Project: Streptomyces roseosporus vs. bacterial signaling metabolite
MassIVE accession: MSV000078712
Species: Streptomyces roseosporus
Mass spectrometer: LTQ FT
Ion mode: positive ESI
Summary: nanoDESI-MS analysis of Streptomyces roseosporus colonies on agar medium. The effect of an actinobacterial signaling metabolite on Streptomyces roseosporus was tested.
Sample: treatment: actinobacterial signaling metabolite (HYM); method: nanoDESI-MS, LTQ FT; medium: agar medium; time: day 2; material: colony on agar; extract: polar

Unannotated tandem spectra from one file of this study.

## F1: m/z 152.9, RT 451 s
mz	rel. int.
140.1	8.9
134.9	38.8
133.9	100.0
128.8	11.7
124.0	10.5
111.9	7.2
110.8	37.1
109.9	28.6
107.9	7.6
83.9	8.0

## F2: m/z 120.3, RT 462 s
mz	rel. int.
116.5	3.6
107.6	5.6
102.9	6.7
101.9	85.1
73.8	100.0
72.8	5.0
71.8	4.0
59.9	27.1
58.8	78.4
57.8	19.7

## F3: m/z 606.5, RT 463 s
mz	rel. int.
589.0	20.9
588.0	54.7
587.0	100.0
572.0	5.2
560.1	8.8
557.1	4.6
355.0	10.5
348.0	16.4
331.1	6.8
330.1	33.0

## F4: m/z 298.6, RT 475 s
mz	rel. int.
281.9	8.1
281.0	100.0
280.0	9.2
271.0	11.8
265.9	11.9
255.1	9.1
254.0	58.7
239.0	6.5
170.0	22.0
168.0	40.1

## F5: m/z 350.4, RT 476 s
mz	rel. int.
333.2	11.6
332.1	66.5
331.2	18.4
314.1	8.9
306.1	8.4
289.9	100.0
259.9	15.3
254.0	35.4
230.0	27.1
169.9	7.6

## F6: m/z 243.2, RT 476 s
mz	rel. int.
229.0	5.5
227.0	17.2
226.1	20.7
225.1	100.0
224.1	15.0
215.0	4.6
198.0	4.2
185.0	4.1
128.9	5.5
111.9	4.6

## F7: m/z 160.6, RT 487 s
mz	rel. int.
151.5	20.4
144.0	22.9
142.9	53.5
133.0	42.2
131.9	16.0
129.9	53.6
113.9	21.3
100.8	21.7
89.9	24.1
83.8	100.0

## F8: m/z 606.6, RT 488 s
mz	rel. int.
590.0	4.5
589.0	19.9
588.0	54.4
587.1	100.0
572.1	5.3
560.1	9.3
355.0	9.5
348.0	15.8
331.0	6.7
330.0	32.0

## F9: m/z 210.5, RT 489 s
mz	rel. int.
193.0	37.6
192.0	66.5
183.1	59.6
182.0	100.0
181.0	68.9
168.9	15.6
165.9	23.5
163.9	14.3
125.9	16.1
124.9	18.4

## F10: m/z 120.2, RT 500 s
mz	rel. int.
116.9	5.3
108.5	3.7
101.8	98.6
101.0	4.0
73.8	100.0
72.9	17.3
71.8	5.5
59.8	34.3
58.9	92.5
57.8	35.2

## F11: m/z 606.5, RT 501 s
mz	rel. int.
590.0	4.5
589.0	20.9
588.0	55.0
587.0	100.0
572.0	4.4
560.1	8.3
355.0	10.9
348.0	16.6
331.0	5.8
330.0	33.7

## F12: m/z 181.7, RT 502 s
mz	rel. int.
169.1	4.6
164.9	100.0
164.0	19.5
163.0	10.1
160.5	12.6
154.0	5.5
153.0	15.3
136.0	33.7
124.9	6.9
118.9	7.6

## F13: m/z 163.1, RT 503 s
mz	rel. int.
147.0	23.1
145.9	75.6
145.1	31.5
136.0	100.0
135.0	65.3
122.1	10.9
120.9	15.1
119.9	15.2
104.7	28.5
80.9	10.5

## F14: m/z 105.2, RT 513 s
mz	rel. int.
95.7	3.3
93.5	3.1
92.8	4.7
87.9	9.0
86.8	100.0
85.9	69.1
83.8	3.8
59.9	22.9
58.9	2.5
57.8	16.1

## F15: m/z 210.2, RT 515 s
mz	rel. int.
192.9	12.6
191.9	68.1
191.0	10.0
183.0	10.8
182.0	27.9
181.0	100.0
166.0	31.3
163.9	17.8
124.9	24.2
84.0	12.9

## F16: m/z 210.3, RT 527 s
mz	rel. int.
193.1	23.5
192.0	76.3
191.0	13.8
183.0	20.2
182.0	39.9
181.0	100.0
169.0	10.3
165.9	38.5
164.0	21.9
136.1	11.6

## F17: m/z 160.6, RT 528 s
mz	rel. int.
144.1	26.6
142.9	47.1
133.0	47.7
129.9	52.3
116.0	20.1
114.9	15.0
114.0	24.9
100.9	24.1
89.8	34.5
83.9	100.0

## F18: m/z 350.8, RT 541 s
mz	rel. int.
341.9	10.2
334.1	11.3
333.0	32.7
332.0	63.3
315.1	13.5
306.1	12.0
289.9	100.0
260.0	14.2
254.0	69.7
230.1	27.1

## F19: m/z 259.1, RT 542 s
mz	rel. int.
244.0	14.6
243.0	100.0
241.0	29.8
240.1	36.7
231.0	33.6
222.0	9.7
210.1	62.0
198.0	18.4
141.0	15.7
139.9	14.6

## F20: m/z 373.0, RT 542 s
mz	rel. int.
355.2	28.1
354.1	23.3
329.1	18.4
328.1	19.1
256.2	15.9
255.1	75.3
254.2	38.4
211.1	19.8
191.9	100.0
118.0	16.4

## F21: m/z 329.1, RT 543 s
mz	rel. int.
325.8	18.7
312.1	82.1
311.4	44.1
310.2	18.3
299.0	100.0
298.1	24.3
284.2	43.6
279.0	45.8
262.3	28.0
261.3	47.3

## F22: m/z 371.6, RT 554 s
mz	rel. int.
354.1	4.9
353.2	7.0
352.2	4.3
326.9	5.2
281.2	3.5
255.1	33.1
254.1	100.0
191.9	10.4
119.0	3.1
118.0	25.1

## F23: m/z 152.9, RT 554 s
mz	rel. int.
143.8	7.7
140.2	8.7
134.9	36.2
134.0	100.0
128.8	11.9
124.0	6.6
111.9	7.8
110.8	39.1
109.9	22.4
108.8	8.2

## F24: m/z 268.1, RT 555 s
mz	rel. int.
250.0	25.4
249.0	27.8
226.1	4.4
224.0	15.8
209.3	4.5
208.7	15.3
204.0	11.7
203.0	100.0
180.9	5.8
164.9	35.3

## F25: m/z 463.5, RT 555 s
mz	rel. int.
446.1	33.6
445.1	100.0
444.1	39.7
403.0	64.7
366.2	30.6
365.2	33.1
358.0	52.1
356.9	32.3
348.2	55.0
338.9	24.2

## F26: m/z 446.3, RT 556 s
mz	rel. int.
428.0	52.6
427.1	100.0
417.2	14.6
401.2	26.8
384.9	32.5
348.2	60.9
347.1	31.3
346.0	12.2
334.8	12.6
317.1	30.9

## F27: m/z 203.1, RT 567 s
mz	rel. int.
186.1	17.7
185.1	100.0
184.5	7.8
172.8	12.1
158.0	15.7
143.0	46.2
117.0	6.7
115.0	7.2
112.9	43.2
74.0	23.7

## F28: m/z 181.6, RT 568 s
mz	rel. int.
164.9	100.0
164.0	16.4
162.9	12.7
160.4	13.4
154.0	5.4
153.0	18.5
137.9	4.8
135.9	30.0
124.9	5.7
118.9	8.2

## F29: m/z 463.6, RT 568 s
mz	rel. int.
446.2	34.5
445.2	100.0
444.2	35.8
403.1	75.8
365.1	27.8
358.0	74.1
348.3	45.6
347.1	31.9
343.0	28.0
340.0	34.5

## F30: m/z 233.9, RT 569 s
mz	rel. int.
218.0	3.2
217.0	19.9
207.0	63.5
191.0	4.1
189.9	20.8
165.9	100.0
162.0	55.7
137.9	13.5
109.9	45.4
69.9	6.8

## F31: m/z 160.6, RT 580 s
mz	rel. int.
151.2	15.4
143.1	25.5
141.9	39.8
132.0	22.1
130.7	15.4
118.0	44.9
116.0	55.4
113.9	61.8
100.8	100.0
59.8	44.8

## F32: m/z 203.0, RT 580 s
mz	rel. int.
186.1	6.3
185.0	100.0
184.0	21.4
174.0	7.3
161.1	10.0
142.9	24.9
117.8	10.6
112.8	13.9
87.0	6.3
74.0	24.7

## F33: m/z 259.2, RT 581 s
mz	rel. int.
244.0	14.2
243.0	100.0
241.0	33.4
240.1	38.0
231.0	20.1
222.0	14.3
210.9	12.4
210.0	58.1
198.1	19.1
141.0	14.4

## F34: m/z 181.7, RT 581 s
mz	rel. int.
169.3	6.1
164.9	100.0
164.0	14.6
162.9	9.3
160.5	11.5
153.0	13.2
135.9	31.0
124.9	7.3
122.9	5.3
118.9	5.8

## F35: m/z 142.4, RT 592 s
mz	rel. int.
134.5	12.2
130.1	8.1
125.0	8.1
123.9	16.0
100.9	26.8
97.8	7.6
96.9	100.0
95.9	43.1
74.9	10.8
73.9	34.6

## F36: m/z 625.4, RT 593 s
mz	rel. int.
607.2	100.0
606.2	33.5
562.3	18.6
525.3	25.8
524.3	68.8
523.4	16.6
494.2	20.9
424.3	35.7
423.2	22.6
324.2	16.6

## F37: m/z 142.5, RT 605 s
mz	rel. int.
134.5	18.2
124.9	7.7
123.8	16.8
100.9	24.1
97.9	9.9
96.9	100.0
95.9	38.8
76.0	5.9
74.9	10.2
73.9	33.6

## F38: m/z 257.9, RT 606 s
mz	rel. int.
243.0	22.5
241.1	4.7
240.1	7.8
239.0	4.3
230.9	2.2
212.9	3.6
210.0	11.5
198.0	5.0
141.0	2.5
139.9	100.0

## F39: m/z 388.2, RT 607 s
mz	rel. int.
371.1	13.5
370.1	42.7
369.2	25.0
344.0	31.6
327.9	32.5
297.9	13.6
271.2	20.8
270.2	47.6
207.9	100.0
118.0	20.2

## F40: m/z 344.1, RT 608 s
mz	rel. int.
341.1	26.8
328.3	21.3
326.9	100.0
325.9	14.1
324.0	24.3
309.0	71.2
307.8	29.8
294.1	21.0
282.1	20.9
281.1	16.1

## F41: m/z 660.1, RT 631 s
mz	rel. int.
643.0	25.7
642.2	40.9
641.3	100.0
640.4	83.3
615.6	17.9
614.4	17.1
599.0	20.6
596.4	42.3
558.4	18.1
557.4	64.4

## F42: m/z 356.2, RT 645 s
mz	rel. int.
339.1	31.0
338.1	49.2
337.0	100.0
311.0	24.0
309.1	20.5
289.0	24.8
287.0	28.1
285.0	36.0
226.1	27.4
164.9	33.5

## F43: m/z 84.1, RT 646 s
mz	rel. int.
81.8	2.3
81.3	23.3
80.7	77.1
75.0	24.0
72.4	16.0
71.8	100.0
62.8	27.3
62.3	5.5

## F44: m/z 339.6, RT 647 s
mz	rel. int.
322.2	47.1
321.2	100.0
304.3	23.6
303.3	49.7
268.2	5.8
254.2	6.7
240.2	6.1
212.1	6.3
210.0	5.5
184.1	5.6

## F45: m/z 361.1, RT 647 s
mz	rel. int.
344.3	18.5
343.1	53.7
338.0	27.2
326.0	20.3
325.0	100.0
300.9	27.9
291.8	44.0
270.9	25.3
214.0	93.5
180.8	15.9

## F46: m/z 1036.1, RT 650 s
mz	rel. int.
1018.6	22.4
1017.8	100.0
1017.2	25.9
1012.5	46.8
1007.5	27.3
1002.0	25.7
1001.1	19.3
967.8	24.7
966.9	19.1
952.3	28.2

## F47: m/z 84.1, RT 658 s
mz	rel. int.
83.9	4.1
81.6	3.5
80.8	46.9
80.2	17.8
74.9	27.5
72.4	41.8
71.7	100.0
62.9	26.5
55.8	10.0
54.9	8.3

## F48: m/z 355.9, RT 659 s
mz	rel. int.
339.1	17.7
338.1	64.5
337.0	100.0
327.3	21.1
311.1	38.1
286.9	51.4
284.9	22.8
266.9	26.8
226.0	59.3
164.9	30.1

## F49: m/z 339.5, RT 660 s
mz	rel. int.
322.3	36.8
321.2	100.0
304.3	17.2
303.3	45.9
282.3	5.2
254.2	5.8
240.2	6.0
226.2	6.2
212.1	5.7
184.1	4.8

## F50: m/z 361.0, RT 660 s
mz	rel. int.
356.3	19.6
343.0	12.6
342.5	17.9
326.2	11.8
325.0	74.7
300.9	22.6
291.8	19.1
270.8	30.2
245.2	39.2
213.9	100.0

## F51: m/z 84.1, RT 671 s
mz	rel. int.
81.8	3.7
80.9	72.2
72.4	12.0
71.9	100.0
63.4	6.5
62.8	36.6

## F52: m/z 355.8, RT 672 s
mz	rel. int.
338.0	64.0
337.1	100.0
329.1	17.1
327.1	21.6
313.9	19.7
311.1	37.1
286.9	85.3
285.0	38.6
226.2	21.5
164.9	58.1

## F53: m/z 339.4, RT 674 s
mz	rel. int.
322.2	33.8
321.2	100.0
304.3	18.4
303.3	52.6
254.2	5.9
240.2	7.6
226.2	6.8
212.2	6.9
198.1	6.3
184.1	5.8

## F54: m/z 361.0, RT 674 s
mz	rel. int.
344.1	9.4
342.9	20.7
342.1	17.4
336.9	8.9
324.8	60.8
300.8	33.0
291.7	9.9
275.9	13.3
245.1	23.1
213.9	100.0

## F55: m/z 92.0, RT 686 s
mz	rel. int.
88.3	5.4
82.0	12.2
80.4	97.7
79.6	41.3
74.0	100.0
73.0	67.3
62.9	36.3
61.2	5.4

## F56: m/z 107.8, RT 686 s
mz	rel. int.
95.2	60.9
92.9	9.7
91.0	18.2
88.8	100.0
87.1	9.5
79.8	14.7
78.9	94.4
73.0	14.0
60.9	12.6
60.0	5.2

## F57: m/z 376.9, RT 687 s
mz	rel. int.
370.3	7.0
359.0	26.7
358.1	22.7
329.9	11.7
316.6	30.0
307.9	20.5
286.7	14.9
262.3	7.3
229.9	100.0
140.0	17.8

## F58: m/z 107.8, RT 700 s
mz	rel. int.
96.0	6.1
95.4	46.7
90.9	10.7
88.8	100.0
86.4	16.7
79.9	13.0
78.8	98.7
73.1	7.9
60.9	10.9
59.7	10.2

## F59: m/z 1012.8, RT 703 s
mz	rel. int.
995.9	44.3
995.1	54.1
994.6	39.5
993.6	57.6
989.5	53.3
988.0	100.0
980.0	46.6
978.7	56.9
968.1	38.4
965.8	47.6

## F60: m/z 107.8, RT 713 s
mz	rel. int.
96.0	11.3
95.3	42.5
93.1	4.8
91.0	9.6
88.8	100.0
86.4	16.1
79.9	11.0
78.9	35.3
61.7	6.1
60.9	18.8

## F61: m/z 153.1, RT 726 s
mz	rel. int.
141.0	41.7
140.4	56.2
134.9	100.0
134.0	17.2
124.9	24.9
110.9	16.8
110.0	12.0
108.9	27.4
95.0	20.9
93.0	15.2

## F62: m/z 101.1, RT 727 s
mz	rel. int.
82.8	100.0
81.9	4.2
72.9	5.1
71.8	42.1
59.9	12.9
58.9	10.4
54.8	8.6

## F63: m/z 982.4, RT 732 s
mz	rel. int.
964.9	100.0
963.9	89.2
963.0	85.2
962.5	27.6
958.1	16.8
912.9	26.3
844.8	21.6
545.4	13.9
498.7	15.0
490.6	13.8

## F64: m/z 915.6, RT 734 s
mz	rel. int.
897.0	100.0
477.4	27.1
467.6	31.1
464.6	35.5
463.4	47.5
461.5	47.9
459.6	35.7
453.4	26.5
450.5	42.8
447.4	26.4

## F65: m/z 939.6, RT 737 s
mz	rel. int.
922.2	55.9
921.5	49.0
920.9	46.4
920.1	100.0
919.0	23.9
904.7	34.4
903.9	49.8
892.0	39.0
850.5	25.9
849.3	66.6

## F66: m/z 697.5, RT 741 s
mz	rel. int.
680.2	21.4
679.3	100.0
678.2	59.1
652.0	30.2
650.9	23.4
649.9	34.6
628.9	42.7
628.0	91.5
560.8	25.7
559.9	27.2

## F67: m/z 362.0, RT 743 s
mz	rel. int.
344.1	26.6
343.0	23.0
326.1	16.9
315.1	12.6
300.7	93.3
293.0	10.2
270.9	25.3
246.1	9.7
213.9	100.0
180.9	15.3

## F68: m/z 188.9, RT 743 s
mz	rel. int.
170.9	59.4
170.0	62.3
161.0	55.6
155.3	37.0
148.4	100.0
146.8	35.8
146.0	63.1
142.9	62.1
141.8	57.1
128.9	62.6

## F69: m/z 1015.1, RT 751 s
mz	rel. int.
998.4	18.3
997.6	27.8
996.9	100.0
996.3	32.7
993.3	37.5
992.3	40.8
978.1	15.7
954.2	53.6
853.4	21.6
849.0	15.7

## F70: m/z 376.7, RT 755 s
mz	rel. int.
360.0	11.0
359.1	16.6
358.1	25.5
357.2	14.1
330.0	13.3
316.8	12.0
261.0	13.0
245.0	12.7
229.9	100.0
229.1	11.7

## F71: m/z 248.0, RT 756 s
mz	rel. int.
231.0	7.2
230.0	21.6
229.0	15.6
201.0	5.3
119.0	4.7
117.9	100.0

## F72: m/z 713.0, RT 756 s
mz	rel. int.
696.2	42.4
695.2	61.1
694.1	100.0
693.2	36.7
683.1	18.3
668.3	28.6
667.3	41.6
645.1	23.8
628.0	18.2
521.2	23.9

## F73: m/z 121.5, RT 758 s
mz	rel. int.
118.9	37.0
112.4	74.1
110.0	100.0
108.3	15.3
101.4	11.0
100.9	7.2
93.2	17.2
92.4	9.1
87.1	6.0
73.0	5.8

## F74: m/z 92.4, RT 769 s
mz	rel. int.
89.3	27.8
82.9	2.1
80.8	7.6
80.2	100.0
71.4	22.5

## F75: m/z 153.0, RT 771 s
mz	rel. int.
140.2	7.6
134.9	55.2
133.9	63.8
128.8	25.9
125.0	8.5
123.9	14.5
110.9	100.0
109.9	36.3
107.9	18.2
105.9	7.8

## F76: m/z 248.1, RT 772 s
mz	rel. int.
231.0	7.9
230.0	25.3
229.0	18.8
201.0	6.6
118.9	4.4
117.9	100.0

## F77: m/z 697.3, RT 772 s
mz	rel. int.
680.2	53.8
679.2	95.8
678.1	100.0
652.6	28.2
652.0	34.2
650.0	24.2
630.1	23.8
628.1	48.0
612.1	36.2
528.2	22.6

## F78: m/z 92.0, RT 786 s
mz	rel. int.
80.5	49.2
73.9	100.0
72.9	82.6
71.9	3.1
62.7	54.7
58.9	3.0

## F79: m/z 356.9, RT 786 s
mz	rel. int.
340.1	11.7
339.2	28.7
338.2	70.9
312.2	19.1
296.0	13.6
290.1	19.7
289.0	37.7
288.1	22.4
286.1	13.1
164.9	100.0

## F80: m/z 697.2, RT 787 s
mz	rel. int.
680.1	40.8
679.1	56.4
678.1	100.0
652.4	22.1
650.0	19.3
630.0	20.6
628.9	19.4
628.0	42.5
612.1	34.5
493.1	18.6

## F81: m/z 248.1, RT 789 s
mz	rel. int.
231.0	7.2
230.0	21.0
229.0	17.7
201.0	6.1
184.0	2.2
118.9	4.9
117.9	100.0

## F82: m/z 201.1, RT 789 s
mz	rel. int.
184.0	100.0
183.0	21.1
172.6	3.5
157.9	7.6
155.0	31.7
140.1	5.1
133.0	8.2
87.0	9.4
86.0	17.0
69.8	9.9

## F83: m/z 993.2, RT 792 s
mz	rel. int.
975.9	51.1
974.8	100.0
973.5	68.2
970.1	59.7
969.2	66.0
962.7	36.1
950.9	29.1
946.6	25.3
932.8	37.1
846.0	31.0

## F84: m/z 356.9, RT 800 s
mz	rel. int.
352.4	24.6
339.1	33.0
338.1	100.0
312.2	24.4
290.1	30.2
288.9	44.7
288.0	17.6
246.0	17.8
227.1	21.4
164.9	80.5

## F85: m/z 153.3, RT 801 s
mz	rel. int.
140.8	16.4
134.9	81.6
133.9	22.6
129.8	30.4
128.9	16.7
111.8	100.0
110.8	64.7
109.9	24.4
108.9	16.9
106.9	14.2

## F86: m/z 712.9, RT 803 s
mz	rel. int.
696.1	49.9
695.0	68.8
694.1	100.0
693.1	62.3
668.3	38.6
667.1	46.6
644.0	30.3
520.2	55.3
421.0	71.3
405.2	27.3

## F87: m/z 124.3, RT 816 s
mz	rel. int.
123.9	9.5
112.7	6.9
107.0	45.4
105.8	100.0
96.9	4.3
94.9	14.1
82.9	8.4
81.9	3.8
80.9	10.5
73.8	6.9

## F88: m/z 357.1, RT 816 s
mz	rel. int.
339.1	100.0
338.1	82.7
288.9	30.2
285.9	22.0
246.0	29.7
241.1	29.5
228.0	28.9
227.0	34.1
226.0	22.1
164.9	23.1

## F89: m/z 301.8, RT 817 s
mz	rel. int.
294.4	32.8
293.5	6.9
284.1	8.7
283.0	39.4
258.0	3.5
256.1	6.9
173.0	4.5
171.9	100.0
169.9	3.6
151.9	18.3

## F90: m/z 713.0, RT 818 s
mz	rel. int.
696.0	36.6
695.1	84.6
694.0	100.0
693.3	74.7
669.1	23.6
667.2	49.0
627.9	23.2
521.2	24.5
509.1	27.1
421.1	35.5

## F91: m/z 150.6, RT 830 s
mz	rel. int.
132.9	100.0
131.9	25.5
130.0	7.3
127.8	5.7
109.9	17.7
103.9	29.6
102.0	2.6
92.9	2.3

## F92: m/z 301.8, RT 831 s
mz	rel. int.
294.4	100.0
293.5	8.5
287.0	5.8
284.0	10.1
283.0	32.7
281.1	7.9
258.0	9.4
256.2	6.0
172.0	99.9
151.9	19.2

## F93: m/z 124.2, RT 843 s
mz	rel. int.
123.9	14.0
114.4	7.2
106.9	47.8
105.8	100.0
94.9	18.9
82.9	8.1
81.9	9.7
80.9	32.2
73.9	11.4
57.0	6.5

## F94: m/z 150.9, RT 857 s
mz	rel. int.
139.2	4.1
133.8	3.7
132.9	100.0
131.9	24.9
130.0	6.1
127.8	8.9
109.9	27.1
104.9	2.0
103.9	28.5
101.9	2.9

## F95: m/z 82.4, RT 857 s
mz	rel. int.
78.9	90.1
70.5	2.9
69.9	100.0
67.9	6.4
60.9	47.6

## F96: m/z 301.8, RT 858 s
mz	rel. int.
294.5	57.2
293.5	9.8
286.9	5.8
284.0	8.0
283.0	30.6
258.0	6.9
256.1	6.2
173.0	3.9
171.9	100.0
151.9	18.9

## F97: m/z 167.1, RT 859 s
mz	rel. int.
148.9	7.9
147.9	2.1
125.8	18.4
121.0	10.0
119.9	100.0

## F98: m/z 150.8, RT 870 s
mz	rel. int.
139.2	4.6
133.8	3.3
132.9	100.0
132.0	26.2
130.0	6.7
127.8	8.3
109.9	23.4
103.9	30.1
101.9	3.4
92.9	2.3

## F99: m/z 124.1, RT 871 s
mz	rel. int.
123.9	20.1
114.4	12.9
113.7	15.2
111.3	12.8
107.0	84.2
105.9	100.0
100.9	26.8
94.9	26.9
81.8	17.4
81.0	12.5

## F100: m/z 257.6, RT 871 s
mz	rel. int.
243.0	23.5
240.0	7.8
239.0	3.1
221.9	2.5
213.0	3.1
210.0	12.2
198.0	4.4
141.1	3.5
139.9	100.0
129.0	2.2

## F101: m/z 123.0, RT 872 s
mz	rel. int.
96.2	8.6
94.8	15.8
93.8	4.9
82.9	44.4
81.0	100.0
66.8	28.5
56.8	8.4

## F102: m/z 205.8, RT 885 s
mz	rel. int.
189.0	4.0
188.0	98.8
187.0	100.0
159.0	4.9
148.9	3.2
135.0	2.2
129.9	10.2
120.9	3.0
75.9	37.8

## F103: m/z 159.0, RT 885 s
mz	rel. int.
142.0	47.9
141.1	19.8
132.1	2.8
131.0	17.9
113.9	24.4
113.0	24.1
87.0	15.4
84.9	5.1
73.9	3.3
70.0	100.0

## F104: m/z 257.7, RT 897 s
mz	rel. int.
243.0	19.6
240.0	8.3
239.0	2.2
222.1	2.3
213.0	3.4
210.0	13.3
198.0	3.3
140.9	5.5
139.9	100.0

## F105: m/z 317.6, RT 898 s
mz	rel. int.
300.0	22.5
299.0	99.6
276.1	11.3
270.9	4.6
189.0	6.5
187.9	100.0
169.9	10.1
168.8	4.1
167.9	53.6
115.9	3.7

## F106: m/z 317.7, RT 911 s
mz	rel. int.
300.0	23.3
299.0	85.3
276.1	8.1
257.0	2.2
189.0	7.7
187.9	100.0
169.9	10.5
168.9	2.7
167.9	50.6
152.0	2.8

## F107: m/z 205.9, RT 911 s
mz	rel. int.
189.0	9.6
188.0	100.0
187.0	80.6
159.0	2.9
149.1	3.3
129.9	9.5
75.9	32.8

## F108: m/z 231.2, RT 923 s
mz	rel. int.
214.0	3.7
213.0	16.8
212.1	7.0
201.9	3.2
200.9	4.9
187.0	12.9
186.0	100.0
185.0	3.4
184.0	6.0
172.0	3.4

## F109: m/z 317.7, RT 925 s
mz	rel. int.
300.0	19.9
299.0	88.1
276.0	10.0
249.0	4.3
189.0	9.2
187.9	100.0
169.9	8.4
168.8	3.3
167.9	57.4
151.9	3.5

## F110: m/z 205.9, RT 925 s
mz	rel. int.
188.0	92.7
187.0	100.0
159.0	4.9
149.0	3.1
129.9	9.8
75.8	34.9

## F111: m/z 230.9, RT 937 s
mz	rel. int.
213.0	19.4
212.0	8.5
202.0	4.4
201.0	6.4
189.0	2.8
187.0	11.1
186.0	100.0
185.0	3.7
184.0	6.0
172.0	4.2

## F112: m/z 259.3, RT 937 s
mz	rel. int.
244.0	18.8
242.9	100.0
241.0	14.7
240.1	36.8
210.0	66.0
197.9	17.6
190.8	12.0
141.0	37.4
139.9	36.0
122.8	15.7

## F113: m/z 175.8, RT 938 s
mz	rel. int.
158.9	37.9
157.9	56.0
157.0	100.0
129.9	26.9
128.9	26.3
115.9	20.0
111.8	10.2
103.8	9.7
83.8	10.9
59.8	23.8

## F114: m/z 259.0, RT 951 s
mz	rel. int.
243.9	13.8
242.9	100.0
241.1	8.7
240.1	27.4
211.0	8.0
210.0	57.3
198.0	16.9
182.0	7.3
141.0	10.3
139.9	10.6

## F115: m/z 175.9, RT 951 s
mz	rel. int.
158.9	33.0
157.9	52.3
157.0	100.0
130.0	30.7
129.0	23.5
115.9	21.6
111.9	14.3
103.8	8.3
83.9	9.5
59.8	25.6

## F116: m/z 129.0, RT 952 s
mz	rel. int.
111.8	39.0
111.0	45.9
100.8	37.7
88.0	13.6
84.9	11.7
84.0	100.0
72.0	7.3
70.9	4.6
69.9	27.2
57.9	36.3

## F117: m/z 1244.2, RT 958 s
mz	rel. int.
1224.8	19.5
1215.9	12.2
1212.9	63.4
1169.1	29.5
1155.1	15.0
1112.4	15.5
1083.5	100.0
1004.2	14.3
999.0	13.5
921.3	16.9

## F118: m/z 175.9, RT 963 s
mz	rel. int.
158.9	36.6
157.9	54.8
157.0	100.0
130.0	26.7
128.9	29.0
115.9	19.6
111.9	12.3
103.9	7.2
83.9	9.0
59.8	23.4
